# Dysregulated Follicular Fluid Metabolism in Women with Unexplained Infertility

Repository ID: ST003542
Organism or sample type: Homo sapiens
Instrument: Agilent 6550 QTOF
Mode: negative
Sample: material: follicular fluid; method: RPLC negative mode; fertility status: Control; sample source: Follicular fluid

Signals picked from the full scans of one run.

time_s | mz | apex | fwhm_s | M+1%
324 | 502.014 | 1.2e3 | 16 | -
324 | 228.991 | 1.0e3 | 8 | -
324 | 306.993 | 9.6e2 | 28 | -
324 | 372.996 | 8.5e2 | 11 | -
324 | 355.018 | 6.6e2 | 12 | -
324 | 189.867 | 4.5e2 | 30 | -
324 | 268.797 | 3.9e2 | 5 | -
325 | 330.985 | 1.2e3 | 13 | -
325 | 334.989 | 1.0e3 | 12 | -
325 | 384.990 | 8.8e2 | 17 | -
325 | 186.871 | 8.3e2 | 14 | -
325 | 314.876 | 8.2e2 | 28 | -
325 | 499.004 | 8.1e2 | 16 | -
325 | 218.987 | 8.0e2 | 16 | -
325 | 505.233 | 7.1e2 | 23 | -
325 | 459.009 | 6.7e2 | 7 | -
325 | 424.997 | 6.6e2 | 22 | -
325 | 118.028 | 5.8e2 | 99 | -
325 | 401.192 | 5.3e2 | 18 | -
325 | 527.007 | 4.7e2 | 6 | -
325 | 256.820 | 4.5e2 | 19 | -
325 | 218.930 | 3.3e2 | 11 | -
326 | 160.914 | 8.5e2 | 35 | -
326 | 260.994 | 7.4e2 | 14 | -
326 | 294.989 | 7.3e2 | 11 | -
326 | 263.850 | 6.0e2 | 78 | -
326 | 242.172 | 4.5e2 | 14 | -
326 | 513.012 | 4.5e2 | 17 | -
326 | 241.142 | 4.2e2 | 5 | -
326 | 260.782 | 3.8e2 | 15 | -
326 | 151.872 | 3.6e2 | 11 | -
326 | 547.010 | 3.3e2 | 11 | -
327 | 316.984 | 1.4e3 | 11 | -
327 | 242.984 | 1.2e3 | 28 | -
327 | 220.848 | 8.6e2 | 9 | -
327 | 175.837 | 8.3e2 | 69 | -
327 | 274.988 | 8.0e2 | 44 | -
327 | 244.986 | 7.8e2 | 7 | -
327 | 393.142 | 7.5e2 | 14 | -
327 | 488.989 | 6.6e2 | 9 | -
327 | 367.120 | 6.0e2 | 17 | -
327 | 164.995 | 5.3e2 | 13 | -
327 | 200.922 | 4.2e2 | 12 | -
328 | 248.988 | 9.8e2 | 12 | -
328 | 166.991 | 8.5e2 | 19 | -
328 | 402.987 | 8.2e2 | 10 | -
328 | 222.994 | 6.8e2 | 36 | -
328 | 190.992 | 6.6e2 | 53 | -
328 | 176.995 | 5.9e2 | 41 | -
328 | 525.007 | 5.5e2 | 6 | -
328 | 212.993 | 5.1e2 | 13 | -
328 | 549.003 | 3.9e2 | 14 | -
330 | 173.839 | 9.2e2 | 154 | -
330 | 156.865 | 8.4e2 | 10 | -
330 | 405.002 | 8.2e2 | 16 | -
330 | 420.998 | 7.2e2 | 17 | -
330 | 467.002 | 6.8e2 | 9 | -
330 | 162.996 | 6.6e2 | 16 | -
330 | 156.953 | 5.9e2 | 21 | -
330 | 194.890 | 5.4e2 | 23 | -
330 | 554.995 | 4.2e2 | 11 | -
330 | 137.022 | 3.9e2 | 28 | -
330 | 209.830 | 3.9e2 | 16 | -
331 | 180.987 | 1.1e3 | 16 | -
331 | 354.983 | 1.0e3 | 17 | -
331 | 262.992 | 9.7e2 | 69 | -
331 | 276.991 | 9.5e2 | 11 | -
331 | 411.001 | 7.4e2 | 17 | -
331 | 140.949 | 6.1e2 | 36 | -
331 | 198.998 | 5.8e2 | 40 | -
331 | 181.836 | 4.6e2 | 66 | -
331 | 575.023 | 3.0e2 | 12 | -
333 | 324.988 | 1.9e3 | 34 | -
333 | 328.986 | 1.4e3 | 5 | -
333 | 177.842 | 1.1e3 | 63 | -
333 | 372.988 | 9.5e2 | 9 | -
333 | 449.004 | 8.9e2 | 7 | -
333 | 462.993 | 7.0e2 | 11 | -
333 | 484.995 | 6.6e2 | 10 | -
333 | 202.801 | 4.5e2 | 11 | -
333 | 253.137 | 3.5e2 | 11 | -
333 | 311.879 | 3.4e2 | 9 | -
334 | 309.166 | 2.0e3 | 56 | 28
334 | 280.984 | 1.5e3 | 9 | -
334 | 135.892 | 1.1e3 | 118 | -
334 | 318.987 | 1.0e3 | 24 | -
334 | 450.996 | 7.9e2 | 42 | -
334 | 260.989 | 7.5e2 | 12 | -
334 | 445.006 | 7.4e2 | 26 | -
334 | 142.947 | 6.0e2 | 92 | -
334 | 377.157 | 4.4e2 | 9 | -
334 | 258.819 | 4.3e2 | 6 | -
334 | 178.881 | 3.9e2 | 23 | -
334 | 465.166 | 3.7e2 | 14 | -
335 | 304.983 | 1.7e3 | 55 | -
335 | 272.991 | 1.2e3 | 29 | -
335 | 317.003 | 8.6e2 | 12 | -
335 | 379.165 | 6.5e2 | 8 | -
335 | 186.997 | 6.2e2 | 36 | -
335 | 207.003 | 4.1e2 | 18 | -
336 | 192.887 | 1.2e3 | 59 | -
336 | 248.993 | 1.2e3 | 9 | -
336 | 468.998 | 8.2e2 | 13 | -
336 | 164.990 | 5.2e2 | 8 | -
336 | 188.995 | 5.1e2 | 22 | -
336 | 233.003 | 5.0e2 | 18 | -
336 | 347.145 | 4.4e2 | 11 | -
338 | 424.998 | 1.0e3 | 14 | -
338 | 452.998 | 9.6e2 | 34 | -
338 | 345.146 | 9.4e2 | 23 | -
338 | 178.990 | 9.1e2 | 56 | -
338 | 488.999 | 8.2e2 | 22 | -
338 | 481.001 | 8.0e2 | 22 | -
338 | 180.983 | 7.6e2 | 5 | -
338 | 492.995 | 7.4e2 | 26 | -
338 | 258.981 | 6.2e2 | 14 | -
338 | 126.902 | 5.3e2 | 21 | -
338 | 401.039 | 5.0e2 | 12 | -
338 | 251.089 | 4.5e2 | 26 | -
338 | 310.880 | 3.8e2 | 14 | -
339 | 282.984 | 1.2e3 | 39 | -
339 | 376.992 | 1.1e3 | 24 | -
339 | 388.987 | 1.0e3 | 15 | -
339 | 366.996 | 1.0e3 | 28 | -
339 | 240.989 | 9.4e2 | 30 | -
339 | 310.987 | 9.3e2 | 39 | -
339 | 457.001 | 8.5e2 | 23 | -
339 | 426.978 | 8.3e2 | 21 | -
339 | 521.004 | 6.8e2 | 24 | -
339 | 518.992 | 5.9e2 | 22 | -
339 | 200.991 | 5.5e2 | 11 | -
339 | 311.882 | 4.7e2 | 6 | -
339 | 168.949 | 4.3e2 | 19 | -
339 | 178.832 | 3.5e2 | 21 | -
339 | 158.987 | 3.5e2 | 12 | -
341 | 159.844 | 1.4e3 | 195 | -
341 | 396.994 | 1.2e3 | 14 | -
341 | 414.995 | 1.1e3 | 6 | -
341 | 300.991 | 1.1e3 | 34 | -
341 | 372.995 | 1.1e3 | 13 | -
341 | 619.331 | 1.1e3 | 10 | 48
341 | 284.991 | 1.0e3 | 31 | -
341 | 312.996 | 1.0e3 | 29 | -
341 | 583.355 | 7.5e2 | 10 | -
341 | 432.002 | 6.2e2 | 21 | -
341 | 509.019 | 5.5e2 | 19 | -
341 | 329.148 | 5.5e2 | 21 | -
341 | 561.019 | 4.3e2 | 17 | -
341 | 128.033 | 2.8e2 | 9 | -
342 | 198.952 | 2.2e3 | 103 | -
342 | 278.986 | 1.3e3 | 37 | -
342 | 344.991 | 1.1e3 | 41 | -
342 | 432.996 | 1.1e3 | 34 | -
342 | 419.001 | 1.0e3 | 23 | -
342 | 483.008 | 9.4e2 | 16 | -
342 | 232.985 | 8.4e2 | 18 | -
342 | 282.998 | 8.4e2 | 12 | -
342 | 386.994 | 8.4e2 | 13 | -
342 | 495.011 | 7.7e2 | 20 | -
342 | 194.987 | 7.4e2 | 49 | -
342 | 193.085 | 6.9e2 | 18 | -
342 | 256.765 | 5.6e2 | 60 | -
342 | 249.184 | 5.5e2 | 13 | -
342 | 256.821 | 3.8e2 | 10 | -
342 | 229.876 | 3.6e2 | 18 | -
345 | 228.987 | 1.3e3 | 38 | -
345 | 270.980 | 8.1e2 | 24 | -
345 | 428.986 | 7.7e2 | 14 | -
345 | 513.018 | 7.5e2 | 12 | -
345 | 138.919 | 7.1e2 | 42 | -
345 | 234.999 | 6.8e2 | 16 | -
345 | 186.992 | 5.5e2 | 14 | -
345 | 193.158 | 5.3e2 | 18 | -
345 | 377.080 | 4.4e2 | 33 | -
345 | 208.900 | 4.2e2 | 18 | -
345 | 371.125 | 4.1e2 | 11 | -
345 | 555.017 | 4.1e2 | 12 | -
345 | 178.063 | 3.3e2 | 16 | -
346 | 304.981 | 1.8e3 | 9 | -
346 | 316.980 | 1.4e3 | 32 | -
346 | 362.989 | 1.4e3 | 47 | -
346 | 254.986 | 1.3e3 | 22 | -
346 | 352.985 | 1.2e3 | 13 | -
346 | 384.997 | 1.0e3 | 23 | -
346 | 431.144 | 9.9e2 | 29 | -
346 | 246.995 | 9.8e2 | 23 | -
346 | 296.992 | 9.7e2 | 44 | -
346 | 493.004 | 8.7e2 | 14 | -
346 | 220.982 | 7.8e2 | 25 | -
346 | 434.003 | 6.7e2 | 15 | -
346 | 397.173 | 6.1e2 | 54 | -
346 | 260.783 | 4.1e2 | 13 | -
346 | 559.007 | 4.1e2 | 14 | -
346 | 575.009 | 4.0e2 | 13 | -
348 | 347.217 | 2.5e3 | 35 | -
348 | 280.987 | 1.5e3 | 10 | -
348 | 351.123 | 1.4e3 | 30 | -
348 | 281.059 | 1.3e3 | 85 | -
348 | 115.919 | 1.2e3 | 190 | -
348 | 314.987 | 1.1e3 | 39 | -
